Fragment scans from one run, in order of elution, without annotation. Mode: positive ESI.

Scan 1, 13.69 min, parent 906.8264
[74.0964, 5], [90.9772, 52], [100.0353, 5], [108.1003, 4], [126.1550, 5], [158.9641, 56], [174.1612, 5], [192.9943, 5], [226.9512, 100], [362.9256, 23], [400.9769, 5], [419.5006, 5], [430.9145, 6]

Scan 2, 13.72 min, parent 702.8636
[90.9772, 66], [124.0942, 2], [158.9641, 58], [226.9515, 100], [226.9771, 5], [263.9822, 2], [294.9392, 3], [303.3116, 3], [303.3444, 3], [362.9265, 5], [369.1080, 2]

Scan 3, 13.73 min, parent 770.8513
[53.9824, 2], [74.0970, 3], [90.9772, 57], [158.9641, 52], [217.0694, 7], [217.0953, 16], [226.9515, 100], [294.9401, 3], [300.6905, 3], [303.3155, 5], [303.3491, 5], [362.9243, 9], [371.1632, 4], [493.6838, 2]

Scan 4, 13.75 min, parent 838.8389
[83.0335, 3], [90.9772, 47], [119.9265, 4], [128.0444, 3], [158.9640, 49], [218.8504, 15], [226.9514, 100], [226.9766, 4], [294.9394, 7], [303.3165, 4], [303.3522, 3], [362.9260, 15], [430.9128, 7], [497.7795, 4]

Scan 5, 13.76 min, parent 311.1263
[97.9348, 2], [124.0059, 3], [142.9387, 100], [184.8882, 4], [194.1078, 3], [217.1668, 20], [303.3196, 4], [311.1264, 51]

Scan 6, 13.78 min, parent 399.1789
[67.0903, 3], [90.9769, 3], [142.9388, 25], [155.9026, 3], [193.1652, 3], [197.9602, 3], [207.0434, 3], [303.3357, 6], [319.2205, 5], [399.1792, 100]

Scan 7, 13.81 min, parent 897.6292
[74.0970, 100], [90.9768, 5], [217.9070, 10], [217.9328, 21], [226.9519, 6], [744.5845, 8]

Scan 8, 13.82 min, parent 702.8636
[90.9771, 61], [129.9874, 3], [158.9641, 62], [226.9515, 100], [226.9774, 3], [226.9900, 2], [294.9371, 2], [362.9254, 5]

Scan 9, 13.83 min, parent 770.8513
[73.9612, 2], [74.0972, 2], [90.9772, 54], [129.9876, 4], [158.9642, 50], [183.1226, 2], [217.7975, 15], [226.9515, 100], [226.9771, 5], [261.8652, 2], [294.0583, 2], [294.9392, 4], [303.3134, 3], [362.9250, 9], [454.7630, 2], [500.6709, 2], [709.0203, 2]

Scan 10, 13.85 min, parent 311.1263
[130.9371, 4], [142.9388, 100], [184.8882, 4], [206.9408, 4], [218.9063, 6], [218.9321, 14], [311.1257, 47]

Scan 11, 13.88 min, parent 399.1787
[80.9482, 6], [95.1282, 5], [142.9386, 31], [238.0558, 5], [280.2032, 6], [399.1794, 100]

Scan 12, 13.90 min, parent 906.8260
[90.9771, 44], [117.1063, 4], [158.9643, 42], [159.0418, 4], [226.9272, 7], [226.9514, 100], [294.9368, 7], [307.9224, 4], [362.9281, 18], [430.9114, 8], [604.4818, 4], [687.2197, 4], [688.3772, 5]

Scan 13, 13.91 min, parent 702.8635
[89.0600, 2], [90.9771, 75], [129.9885, 2], [158.9641, 58], [219.2337, 3], [219.2602, 8], [226.9514, 100], [294.9394, 3], [312.3258, 2], [358.1435, 2], [362.9259, 6]

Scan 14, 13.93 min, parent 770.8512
[90.9772, 59], [158.9642, 53], [182.0807, 2], [226.9515, 100], [226.9771, 5], [294.9383, 3], [303.3342, 5], [362.9240, 8]

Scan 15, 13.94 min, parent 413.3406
[80.9485, 20], [82.9454, 18], [90.9771, 100], [93.1270, 3], [158.9638, 17], [208.8904, 4], [216.9225, 4], [218.9199, 3], [218.9827, 8], [277.9097, 5], [371.1615, 3], [372.1659, 30]

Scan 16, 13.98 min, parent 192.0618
[68.9435, 8], [68.9827, 7], [82.0146, 5], [86.9931, 6], [100.0243, 15], [105.0034, 4], [109.9029, 14], [110.0088, 13], [113.9639, 5], [128.0193, 100], [131.0807, 4], [140.9818, 4], [141.9594, 6], [145.9238, 6], [146.0297, 30], [151.0348, 13], [168.9394, 16], [168.9794, 4]

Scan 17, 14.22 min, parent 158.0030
[57.0341, 3], [59.0609, 3], [63.0027, 3], [72.0814, 4], [74.0605, 4], [78.9976, 14], [87.0559, 5], [97.0080, 24], [100.0761, 5], [106.9922, 38], [113.0599, 3], [125.0027, 100]

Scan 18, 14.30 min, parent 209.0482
[57.0705, 27], [73.0475, 18], [89.0794, 13], [111.0668, 40], [117.9596, 17], [125.0820, 98], [167.0947, 23], [178.1895, 19], [185.9268, 25], [185.9977, 17], [193.0160, 18], [203.9383, 23], [207.0338, 24], [209.0476, 100]

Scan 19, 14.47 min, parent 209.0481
[57.0705, 26], [67.9352, 13], [82.0531, 12], [91.0579, 13], [111.0667, 32], [123.0648, 17], [125.0823, 39], [150.1642, 14], [192.9831, 14], [194.9969, 14], [203.8812, 16], [203.9381, 35], [207.0323, 23], [209.0466, 100]

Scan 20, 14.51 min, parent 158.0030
[63.0028, 3], [72.0816, 2], [78.9976, 15], [97.0080, 28], [106.9923, 41], [125.0027, 100]

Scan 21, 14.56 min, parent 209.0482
[57.0704, 19], [73.0479, 14], [83.9231, 12], [96.0115, 12], [111.0668, 21], [117.9601, 12], [125.0823, 39], [130.9406, 12], [155.9748, 22], [192.9795, 17], [194.9969, 17], [203.9381, 37], [207.0336, 22], [209.0470, 100]

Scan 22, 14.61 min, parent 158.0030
[63.0027, 3], [78.9976, 15], [97.0080, 30], [106.9923, 40], [125.0027, 100]

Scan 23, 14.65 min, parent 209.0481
[57.0706, 14], [67.9355, 16], [111.0664, 17], [125.0820, 36], [155.9749, 31], [167.0568, 16], [203.8807, 23], [203.9376, 42], [207.0329, 35], [209.0468, 100]

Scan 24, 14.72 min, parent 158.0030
[63.0028, 3], [78.9976, 16], [97.0080, 31], [106.9923, 42], [125.0027, 100]

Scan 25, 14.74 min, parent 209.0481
[67.9355, 28], [109.0397, 30], [114.9492, 26], [117.9602, 53], [119.1324, 27], [135.9697, 32], [174.0224, 29], [174.9545, 26], [203.8823, 43], [203.9390, 79], [207.0322, 43], [209.0482, 100]

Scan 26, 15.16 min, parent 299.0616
[63.8916, 14], [91.0574, 20], [102.9741, 14], [110.0422, 14], [160.1834, 16], [214.0889, 16], [219.7860, 75], [245.0300, 16], [268.9973, 25], [285.0281, 67], [299.0621, 100]

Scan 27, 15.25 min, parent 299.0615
[58.9750, 14], [73.0473, 21], [79.8930, 15], [89.8784, 15], [91.0579, 18], [159.0397, 17], [268.9964, 31], [285.0279, 100], [299.0628, 83]

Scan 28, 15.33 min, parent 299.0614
[73.0471, 18], [91.0577, 19], [96.0389, 15], [219.7885, 71], [268.9974, 37], [285.0273, 100], [299.0619, 97]

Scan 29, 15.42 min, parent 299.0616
[73.0474, 22], [219.7955, 52], [238.7334, 16], [268.9996, 22], [275.7037, 16], [285.0285, 96], [299.0625, 100]

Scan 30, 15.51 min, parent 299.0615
[64.9040, 17], [73.0474, 34], [219.7826, 73], [234.9457, 17], [268.9966, 40], [285.0294, 100], [299.0624, 86]

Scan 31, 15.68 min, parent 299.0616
[73.0472, 18], [91.0578, 19], [260.2552, 16], [268.9967, 37], [273.1565, 15], [285.0289, 100], [299.0624, 81]

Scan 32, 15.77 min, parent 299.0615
[51.9353, 15], [73.0474, 22], [76.0987, 17], [91.0579, 25], [218.9109, 58], [218.9375, 25], [268.9958, 29], [285.0291, 78], [299.0625, 100]

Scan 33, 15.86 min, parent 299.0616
[73.0475, 23], [93.0361, 16], [163.2031, 16], [172.8855, 16], [218.9037, 31], [218.9290, 62], [245.0950, 15], [268.9962, 35], [285.0276, 77], [299.0609, 100]

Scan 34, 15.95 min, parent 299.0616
[70.9089, 15], [91.0584, 28], [119.1501, 18], [211.1507, 18], [220.9089, 37], [220.9300, 21], [268.9964, 45], [285.0281, 100], [299.0628, 91]

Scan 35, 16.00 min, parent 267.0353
[73.0474, 100], [91.0579, 76], [191.8647, 12], [229.0018, 29], [240.9458, 17], [252.9847, 23], [265.0188, 21], [267.0333, 24]

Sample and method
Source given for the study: environmental samples
MS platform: Q Exactive
Preparation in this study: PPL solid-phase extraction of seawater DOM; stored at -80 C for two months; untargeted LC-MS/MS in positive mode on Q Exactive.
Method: LC-MS/MS positive mode, Q Exactive
Setting: CTD cast seawater
Material: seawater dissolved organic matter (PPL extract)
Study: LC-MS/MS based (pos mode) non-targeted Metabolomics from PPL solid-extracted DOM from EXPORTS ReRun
